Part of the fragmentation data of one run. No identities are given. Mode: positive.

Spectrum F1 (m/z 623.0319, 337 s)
- 331.943 [0.12]
- 393.964 [0.27]
- 413.971 [0.16]
- 415.966 [0.14]
- 455.983 [0.19]
- 475.988 [0.22]
- 477.985 [0.39]
- 540.003 [1.00]
- 558.015 [0.33]
- 623.032 [0.86]

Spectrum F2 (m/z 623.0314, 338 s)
- 331.944 [0.13]
- 393.965 [0.22]
- 413.970 [0.14]
- 415.967 [0.16]
- 455.983 [0.19]
- 475.989 [0.24]
- 477.985 [0.34]
- 540.004 [1.00]
- 558.015 [0.31]
- 623.031 [0.97]

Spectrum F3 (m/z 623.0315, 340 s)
- 331.944 [0.14]
- 393.964 [0.22]
- 413.970 [0.16]
- 415.966 [0.13]
- 455.983 [0.20]
- 475.990 [0.22]
- 477.985 [0.38]
- 540.004 [1.00]
- 558.015 [0.36]
- 623.032 [0.89]

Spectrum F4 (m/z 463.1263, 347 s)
- 207.013 [0.17]
- 223.046 [0.49]
- 224.047 [0.13]
- 225.026 [0.81]
- 226.027 [0.26]
- 281.037 [0.31]
- 284.998 [0.13]
- 299.050 [1.00]
- 300.050 [0.37]
- 301.047 [0.14]

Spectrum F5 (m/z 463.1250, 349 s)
- 207.013 [0.16]
- 223.046 [0.52]
- 224.047 [0.18]
- 225.026 [0.95]
- 226.026 [0.21]
- 281.038 [0.29]
- 284.997 [0.14]
- 299.050 [1.00]
- 300.050 [0.32]
- 301.047 [0.17]

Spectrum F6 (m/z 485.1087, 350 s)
- 225.029 [0.03]
- 485.109 [1.00]

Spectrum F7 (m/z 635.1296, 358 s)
- 80.914 [0.05]
- 128.926 [0.07]
- 283.250 [0.12]
- 311.301 [0.06]
- 353.256 [0.21]
- 354.264 [0.07]
- 633.165 [0.08]
- 633.459 [0.34]
- 635.129 [1.00]

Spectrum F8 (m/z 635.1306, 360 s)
- 226.936 [0.05]
- 283.249 [0.06]
- 305.236 [0.04]
- 311.283 [0.04]
- 353.262 [0.06]
- 633.143 [0.08]
- 633.451 [0.10]
- 635.129 [1.00]

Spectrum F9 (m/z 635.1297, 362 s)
- 283.250 [0.09]
- 311.280 [0.09]
- 335.172 [0.06]
- 353.253 [0.05]
- 633.150 [0.09]
- 633.351 [0.05]
- 633.454 [0.12]
- 635.130 [1.00]

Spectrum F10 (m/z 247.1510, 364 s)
- 107.031 [0.10]
- 120.053 [0.30]
- 121.057 [0.04]
- 124.060 [1.00]
- 125.063 [0.09]
- 148.064 [0.24]
- 149.066 [0.05]
- 154.049 [0.13]
- 172.091 [0.07]

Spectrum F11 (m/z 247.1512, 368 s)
- 70.033 [0.04]
- 107.032 [0.08]
- 120.053 [0.27]
- 121.057 [0.04]
- 124.059 [1.00]
- 125.062 [0.05]
- 148.063 [0.21]
- 154.052 [0.15]
- 165.091 [0.06]

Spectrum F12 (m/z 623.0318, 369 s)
- 331.944 [0.12]
- 393.964 [0.25]
- 413.970 [0.15]
- 415.966 [0.14]
- 455.982 [0.20]
- 475.990 [0.21]
- 477.986 [0.35]
- 540.004 [1.00]
- 558.014 [0.31]
- 623.031 [0.92]

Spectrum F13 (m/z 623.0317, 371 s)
- 331.942 [0.13]
- 393.963 [0.23]
- 413.969 [0.14]
- 415.966 [0.14]
- 455.984 [0.17]
- 475.990 [0.22]
- 477.985 [0.38]
- 540.004 [1.00]
- 558.015 [0.31]
- 623.031 [0.98]

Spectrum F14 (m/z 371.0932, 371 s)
- 73.012 [0.21]
- 266.985 [0.32]
- 267.986 [0.11]
- 268.964 [0.23]
- 281.036 [0.15]
- 283.018 [0.15]
- 284.996 [1.00]
- 285.996 [0.25]
- 299.049 [0.41]
- 303.009 [0.11]

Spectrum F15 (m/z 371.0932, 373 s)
- 73.012 [0.25]
- 169.015 [0.15]
- 266.984 [0.46]
- 268.964 [0.33]
- 269.962 [0.15]
- 283.018 [0.19]
- 284.996 [1.00]
- 285.997 [0.40]
- 299.052 [0.29]
- 300.048 [0.17]

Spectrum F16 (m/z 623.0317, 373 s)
- 331.944 [0.11]
- 393.964 [0.19]
- 413.971 [0.12]
- 415.966 [0.11]
- 455.982 [0.17]
- 475.989 [0.22]
- 477.986 [0.37]
- 540.004 [1.00]
- 558.014 [0.34]
- 623.031 [0.99]

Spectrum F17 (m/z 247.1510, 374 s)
- 83.028 [0.08]
- 98.031 [0.07]
- 107.031 [0.10]
- 120.053 [0.16]
- 124.060 [1.00]
- 125.063 [0.12]
- 148.063 [0.32]
- 149.062 [0.05]
- 154.050 [0.16]
- 165.089 [0.06]

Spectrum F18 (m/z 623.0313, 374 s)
- 331.944 [0.12]
- 393.964 [0.20]
- 413.970 [0.10]
- 415.965 [0.13]
- 455.983 [0.18]
- 475.989 [0.21]
- 477.986 [0.35]
- 540.004 [0.98]
- 558.016 [0.32]
- 623.032 [1.00]

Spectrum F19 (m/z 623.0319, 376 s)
- 393.964 [0.24]
- 413.971 [0.16]
- 415.966 [0.16]
- 455.983 [0.18]
- 475.989 [0.24]
- 477.985 [0.40]
- 540.004 [1.00]
- 541.006 [0.11]
- 558.016 [0.31]
- 623.032 [0.96]

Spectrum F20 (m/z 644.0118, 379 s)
- 255.218 [0.31]
- 256.220 [0.09]
- 283.249 [1.00]
- 284.250 [0.21]
- 311.283 [0.28]
- 312.288 [0.14]
- 640.586 [0.12]
- 641.439 [0.11]
- 641.933 [0.16]
- 642.432 [0.11]

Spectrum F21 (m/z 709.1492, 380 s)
- 216.905 [0.03]
- 299.046 [0.03]
- 341.254 [0.03]
- 353.257 [0.04]
- 357.065 [0.03]
- 381.290 [0.07]
- 707.166 [0.04]
- 707.374 [0.03]
- 709.150 [1.00]

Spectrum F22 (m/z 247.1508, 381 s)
- 107.033 [0.05]
- 107.057 [0.03]
- 120.053 [0.15]
- 124.060 [1.00]
- 125.064 [0.07]
- 148.064 [0.18]
- 154.050 [0.08]
- 165.094 [0.10]
- 172.088 [0.03]
- 189.095 [0.07]

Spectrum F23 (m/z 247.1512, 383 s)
- 83.029 [0.05]
- 103.024 [0.05]
- 107.031 [0.11]
- 120.053 [0.20]
- 124.060 [1.00]
- 125.061 [0.06]
- 138.049 [0.04]
- 148.062 [0.27]
- 154.051 [0.20]
- 165.091 [0.12]

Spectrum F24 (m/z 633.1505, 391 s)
- 73.013 [0.02]
- 223.046 [0.02]
- 225.042 [0.02]
- 286.993 [0.01]
- 287.997 [0.01]
- 355.063 [0.01]
- 356.061 [0.01]
- 357.061 [0.03]
- 361.014 [0.01]
- 633.150 [1.00]

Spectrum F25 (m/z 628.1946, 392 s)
- 223.046 [0.49]
- 225.026 [0.32]
- 284.997 [0.40]
- 299.049 [0.54]
- 300.051 [0.15]
- 355.060 [1.00]
- 356.062 [0.31]
- 357.059 [0.18]
- 359.020 [0.27]
- 371.093 [0.18]

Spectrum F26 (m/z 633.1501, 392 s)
- 223.046 [0.02]
- 225.038 [0.01]
- 284.996 [0.01]
- 286.992 [0.01]
- 299.052 [0.01]
- 301.048 [0.02]
- 355.058 [0.02]
- 356.062 [0.02]
- 357.058 [0.04]
- 633.150 [1.00]

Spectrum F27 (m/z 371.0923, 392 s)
- 73.012 [0.24]
- 149.019 [0.12]
- 266.985 [0.47]
- 268.966 [0.41]
- 281.037 [0.16]
- 284.996 [1.00]
- 285.999 [0.19]
- 286.993 [0.18]
- 299.052 [0.50]
- 300.052 [0.12]

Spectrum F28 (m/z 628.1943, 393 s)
- 223.046 [0.41]
- 225.027 [0.26]
- 284.997 [0.35]
- 299.050 [0.39]
- 300.049 [0.16]
- 355.061 [1.00]
- 356.061 [0.35]
- 357.058 [0.18]
- 359.019 [0.24]
- 371.092 [0.19]

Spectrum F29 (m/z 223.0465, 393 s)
- 73.014 [0.04]
- 169.013 [0.08]
- 190.981 [0.54]
- 191.983 [0.10]
- 192.980 [0.10]
- 207.014 [0.68]
- 208.013 [0.06]
- 208.993 [1.00]
- 209.991 [0.05]
- 210.987 [0.10]

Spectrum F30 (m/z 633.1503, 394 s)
- 223.047 [0.02]
- 225.031 [0.02]
- 286.996 [0.02]
- 299.050 [0.02]
- 300.049 [0.02]
- 301.049 [0.02]
- 355.062 [0.02]
- 356.060 [0.02]
- 357.059 [0.05]
- 633.150 [1.00]

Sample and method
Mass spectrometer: impact HD
Sample: run type: pooled QC
Project: Human Skin Microbiome Isolates
MassIVE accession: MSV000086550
